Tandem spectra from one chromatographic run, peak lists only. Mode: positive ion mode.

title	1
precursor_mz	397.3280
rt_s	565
142.0683 [99]
164.9358 [87]
176.9869 [94]
177.0978 [82]
178.1841 [132]
188.1431 [99]
206.1160 [85]
213.1560 [99]
278.1041 [127]
283.2630 [94]
289.7263 [82]
296.2873 [82]
351.1736 [95]
397.3300 [1000]

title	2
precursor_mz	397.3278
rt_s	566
85.0951 [61]
91.0493 [67]
110.1031 [60]
121.1055 [57]
161.0074 [65]
185.1314 [58]
205.1525 [56]
206.0875 [59]
305.2856 [63]
339.8631 [58]
361.8786 [81]
363.3247 [53]
395.3450 [57]
397.3270 [1000]

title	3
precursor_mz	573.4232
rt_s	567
195.0656 [139]
211.0629 [157]
221.0417 [149]
223.0595 [196]
239.0559 [277]
251.0862 [185]
331.2316 [161]
403.2619 [199]
460.2568 [256]
461.2980 [296]
462.3030 [153]
464.2591 [171]
571.3735 [203]
573.4161 [1000]

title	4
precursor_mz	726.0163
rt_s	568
117.0911 [328]
175.1319 [220]
186.1245 [453]
215.1438 [492]
233.1736 [235]
297.1356 [209]
367.1628 [212]
447.2907 [313]
505.3368 [199]
551.3590 [211]
554.3198 [212]
663.3979 [211]
723.4276 [1000]
724.4271 [426]

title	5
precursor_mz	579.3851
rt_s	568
239.2036 [97]
283.2715 [148]
302.7623 [105]
384.2694 [154]
440.2868 [93]
449.2502 [103]
465.2442 [356]
466.2567 [234]
467.2696 [338]
518.3750 [107]
519.3660 [108]
576.3894 [361]
577.3721 [492]
579.3843 [1000]

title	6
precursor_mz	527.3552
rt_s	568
95.0848 [95]
121.0671 [163]
123.0803 [97]
139.0758 [671]
161.0646 [118]
165.0541 [132]
167.0688 [797]
183.0648 [416]
185.0808 [1000]
186.0851 [203]
195.1002 [118]
223.1044 [104]
237.0746 [104]
264.1237 [141]

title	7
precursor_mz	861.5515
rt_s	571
415.1733 [1000]
416.1776 [211]
471.2373 [638]
472.2377 [365]
527.2977 [915]
528.2993 [254]
563.2255 [243]
581.2365 [358]
582.2399 [105]
619.2873 [229]
637.2972 [192]
675.3487 [186]
731.4105 [130]
732.4176 [127]

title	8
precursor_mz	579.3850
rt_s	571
307.1850 [69]
335.1009 [69]
353.1176 [114]
411.9671 [66]
421.2506 [94]
449.2494 [149]
465.2472 [249]
467.2567 [333]
496.4009 [97]
519.3676 [66]
576.3707 [91]
576.3983 [77]
577.3701 [550]
579.3846 [1000]

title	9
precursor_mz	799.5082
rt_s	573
378.1888 [158]
387.2265 [122]
416.2264 [187]
421.2552 [125]
432.2383 [175]
433.2379 [200]
516.3240 [178]
546.3762 [117]
631.3972 [145]
635.3774 [125]
739.5124 [120]
742.4548 [187]
797.5491 [136]
799.5035 [1000]

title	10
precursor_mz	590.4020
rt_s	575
147.0806 [35]
177.0874 [79]
278.1675 [55]
306.0944 [40]
310.3065 [41]
366.1538 [51]
418.2138 [49]
478.2785 [256]
478.3371 [39]
479.2750 [115]
495.4484 [36]
587.4685 [42]
587.4984 [39]
590.4009 [1000]

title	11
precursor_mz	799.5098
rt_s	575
286.0135 [162]
366.1929 [177]
388.2302 [157]
396.2035 [184]
415.2191 [323]
416.2242 [166]
421.2539 [266]
433.2337 [173]
435.2832 [151]
441.2426 [186]
540.3477 [162]
632.4090 [190]
635.3745 [188]
799.5093 [1000]

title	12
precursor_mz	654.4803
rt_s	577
225.1105 [248]
244.1288 [205]
246.1477 [433]
251.1336 [176]
311.2946 [195]
312.1432 [228]
336.1414 [358]
368.2122 [173]
591.3907 [311]
627.4661 [1000]
628.4716 [372]
651.4019 [928]
652.4142 [719]
654.4800 [919]

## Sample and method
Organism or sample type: Achromobacter xylosoxidans
MS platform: maXis
Preparation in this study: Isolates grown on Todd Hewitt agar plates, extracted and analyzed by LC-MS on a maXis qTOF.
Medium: Todd Hewitt agar
Material: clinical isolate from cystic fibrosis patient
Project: CF Strains Todd Hewitt Agar
